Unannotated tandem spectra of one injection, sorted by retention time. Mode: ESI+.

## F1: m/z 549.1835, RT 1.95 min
195.0875 999
163.0390 258
196.0900 111

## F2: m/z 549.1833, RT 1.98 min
195.0874 999
163.0387 250
196.0901 104

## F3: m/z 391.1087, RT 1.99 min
195.0876 999
138.0664 151
196.0906 106

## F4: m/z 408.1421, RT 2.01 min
217.0701 999
241.0774 559
232.0720 473
195.0871 373
235.0786 179
204.0603 145
320.1072 140
166.0444 134
138.0674 100
153.0428 100
269.0558 95
223.0656 90
287.0690 86
144.0374 80
194.0799 77
210.0748 66
195.0591 62
273.0523 47
175.0509 42
196.0880 41

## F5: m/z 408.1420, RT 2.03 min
217.0701 999
241.0774 852
232.0712 637
195.0874 420
235.0807 338
320.1070 291
166.0459 184
204.0623 179
153.0410 132
175.0523 116
144.0373 100
287.0663 94
194.0800 82
223.0662 75
269.0622 69
138.0660 68
273.0497 67
214.0571 60
196.0866 58
210.0797 57
218.0759 55
196.0475 50
135.0311 49

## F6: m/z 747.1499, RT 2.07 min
391.0992 999
377.0836 513
747.1424 480
163.0385 477
429.0725 406
411.0617 226
392.1013 196
393.0511 127
378.0909 116
430.0752 114
573.0975 114
567.1057 107
215.0540 92
729.1288 92
195.0900 88
199.0374 81
555.0878 81
177.0555 78
585.1130 69
273.0306 55
574.0973 51
255.0178 50
394.0527 49
447.0842 49
375.0408 47
323.0482 47
367.0417 47
377.0356 43

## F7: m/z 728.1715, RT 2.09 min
377.0842 999
163.0387 483
378.0878 120
359.0739 45
215.0519 42

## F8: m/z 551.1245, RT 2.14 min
195.0876 999
163.0387 727
196.0902 108
164.0421 94
429.0718 86
145.0278 49

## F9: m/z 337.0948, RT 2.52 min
163.0387 999
135.0446 245
145.0261 135
164.0419 127
117.0325 53
181.0495 46

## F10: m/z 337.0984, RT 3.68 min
163.0391 999
135.0433 174
145.0291 142
164.0424 80
117.0344 41

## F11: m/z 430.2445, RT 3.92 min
216.1238 999
159.0650 350
123.1159 271
115.0399 156
243.0672 156
99.0475 118
217.1257 117
147.0430 105
430.2484 94
163.0395 79
215.0702 78
428.1723 72
81.0712 69
427.2264 67
217.0983 67
428.1281 63
177.0572 63
242.1385 63
200.0761 56
177.0844 54
197.0612 54
218.1369 54
175.0381 52

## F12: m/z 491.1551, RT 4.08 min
189.0536 999
137.0593 265
137.0235 231
163.0407 203
299.0887 193
161.0594 166
190.0572 123
207.0667 120
489.1561 77
489.2068 73
150.0913 62
138.0652 56
214.0510 53
176.0752 51
110.0718 49
136.0661 48
297.0728 48

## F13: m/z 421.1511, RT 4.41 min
163.0391 999
241.1056 159
164.0410 119
135.0440 108
145.0279 104
117.0324 78
111.0430 56
139.0405 51
184.1111 41

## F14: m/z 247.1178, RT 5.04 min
228.2332 999
202.2150 654
88.0772 649
106.0862 635
131.0004 455
154.0800 425

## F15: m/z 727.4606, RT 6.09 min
412.2437 999
483.2832 739
394.2340 567
313.1762 564
295.1653 275
413.2500 221
395.2371 184
484.2865 172
384.2516 143
314.1763 110
366.2415 92
285.1805 91
245.1864 87
316.2203 86
157.1347 76
596.3699 61
171.1109 58
185.1304 57
412.1834 53
86.0957 48
485.2868 44
72.0833 40
622.0356 40

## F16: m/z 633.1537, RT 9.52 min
633.1492 999
357.0676 243
223.0639 140
355.0700 136
356.0718 112
299.0610 103
301.0563 95
225.0521 68
300.0648 68
287.0073 58
285.0085 50
224.0638 48
360.0309 42
361.0284 42
373.0939 38
372.1010 35
359.0265 35
227.0441 32
431.0883 31
91.0602 30
167.0553 29
358.0726 27
268.9960 27
149.0352 23
286.0132 22
302.0602 22
359.0662 21
341.0145 21

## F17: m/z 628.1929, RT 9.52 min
355.0705 999
223.0631 527
299.0613 389
356.0703 335
285.0099 303
359.0282 266
371.1017 216
225.0434 205
357.0710 196
300.0633 141
429.0905 113
297.0818 111
281.0519 109
372.1021 109
286.0121 108
224.0644 90
360.0299 83
301.0604 67
341.0222 64
149.0450 63
373.0838 61
226.0412 51
73.0484 45
361.0260 40

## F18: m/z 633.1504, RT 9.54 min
633.1490 999
357.0697 190
223.0649 124
356.0694 107
225.0625 103
355.0705 92
299.0643 79
301.0650 76
285.0086 71
287.0087 67
361.0271 52
358.0665 45
302.0558 44
224.0627 40
282.0465 37
300.0592 37

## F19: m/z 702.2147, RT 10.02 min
355.0690 999
223.0635 389
299.0622 365
359.0283 364
356.0691 356
285.0091 277
429.0880 271
371.1026 225
357.0707 214
300.0638 179
224.0646 169
225.0446 161
360.0284 158
372.1014 135
430.0927 119
281.0499 115
149.0439 104
167.0549 88
373.0904 86
297.0854 81
301.0620 77
266.9993 69
286.0116 67
341.0190 57
361.0294 54
431.0817 51
169.0544 44
342.0211 41

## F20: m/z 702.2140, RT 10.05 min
355.0692 999
299.0611 483
359.0280 432
285.0079 303
223.0644 292
225.0435 280
371.0992 268
356.0690 253
429.0888 231
281.0507 198
300.0593 194
360.0290 180
357.0689 155
224.0638 148
167.0556 138
372.1017 121
341.0184 97
445.1249 65
149.0451 63
286.0009 62
303.0163 59
267.0040 56
282.0490 56
287.0068 56
297.0861 55
698.9464 54
373.0944 49
446.1237 48

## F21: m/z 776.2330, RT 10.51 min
355.0702 999
299.0619 513
223.0639 352
371.1029 329
359.0296 325
356.0722 307
285.0097 219
357.0672 219
429.0900 205
225.0438 138
360.0259 127
372.1035 118
300.0623 118
297.0840 101
445.1195 101
281.0503 101
286.0078 98
149.0444 95
373.0972 88
301.0608 82
361.0294 74
430.0907 72
224.0645 69
73.0475 68
341.0190 61
167.0550 61
266.9966 46
415.0354 45

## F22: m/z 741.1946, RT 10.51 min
299.0618 999
359.0286 598
167.0553 361
149.0442 292
300.0629 226
239.0950 204
281.0510 196
415.0356 193
355.0686 171
225.0426 166
221.0862 157
344.9770 140
301.0601 139
360.0303 127
429.0840 110
416.0417 106
341.0168 100
226.0443 90
282.0540 90
361.0311 85
342.0217 83
285.0070 78
73.0482 77
147.0672 73
417.0378 69
503.1074 68
356.0703 66
150.0464 63

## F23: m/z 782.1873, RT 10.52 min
782.1901 999
357.0645 218
356.0721 185
355.0695 149
301.0587 122
358.0632 80
431.0810 77
225.0582 72
361.0222 66
373.1005 66
432.0858 59
287.0063 54
223.0632 52
302.0583 52
167.0580 48
299.0716 48
285.0045 46
371.0986 44
359.0337 43

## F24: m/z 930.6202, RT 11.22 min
930.6172 999
765.5051 54
475.2833 44
533.3271 37
707.4547 35
591.3705 34
87.0443 32
649.4112 29
603.5370 28
200.1209 23
928.1434 22
600.5035 20

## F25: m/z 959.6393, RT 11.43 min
959.6362 999
591.3709 45
707.4512 44
649.4230 40
823.5465 37
533.3292 34
905.7521 32
881.5809 29
233.1753 28
592.3862 27
650.4193 27
603.5295 26
906.7598 26
824.5632 26
417.2438 25
957.1624 25
200.1205 22

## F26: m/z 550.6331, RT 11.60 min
550.6292 999
298.3430 45

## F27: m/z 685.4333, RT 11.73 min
685.4363 999

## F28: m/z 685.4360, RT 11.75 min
685.4360 999
685.2780 8

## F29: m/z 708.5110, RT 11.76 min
607.3920 999
551.3295 897
663.4535 872
495.2668 690
608.3950 475
664.4564 440
552.3331 340
496.2714 236
665.4597 137
439.2038 120
609.3978 100
497.2698 61
708.5104 45

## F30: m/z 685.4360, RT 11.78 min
685.4362 999

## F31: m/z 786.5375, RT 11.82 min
124.0874 999
125.0828 177
123.0906 138
663.4494 114
607.3851 79
608.3934 75
122.0966 72
495.2692 68
551.3292 67
128.1070 66
664.4597 64
105.0704 44

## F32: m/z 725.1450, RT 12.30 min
725.1473 999
685.4358 728
686.4427 237
452.2847 61
710.4722 54
510.8340 47

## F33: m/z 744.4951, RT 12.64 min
744.4929 999
452.2811 69

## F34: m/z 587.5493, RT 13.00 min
587.5472 999
585.3885 57

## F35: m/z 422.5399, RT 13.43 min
149.0125 999
131.0016 759
167.0243 260
393.9692 197
257.0189 154

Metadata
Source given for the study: food metagenome
Mass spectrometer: maXis
Sample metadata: extract: ethanol-water (9:1); setting: liquid; method: C18 reverse phase UHPLC, ESI positive, Bruker maXis impact HD; food category: beverage_alcoholic; material: beverage
Title: GFOP - Food - Beverage - Data set 1
Keywords: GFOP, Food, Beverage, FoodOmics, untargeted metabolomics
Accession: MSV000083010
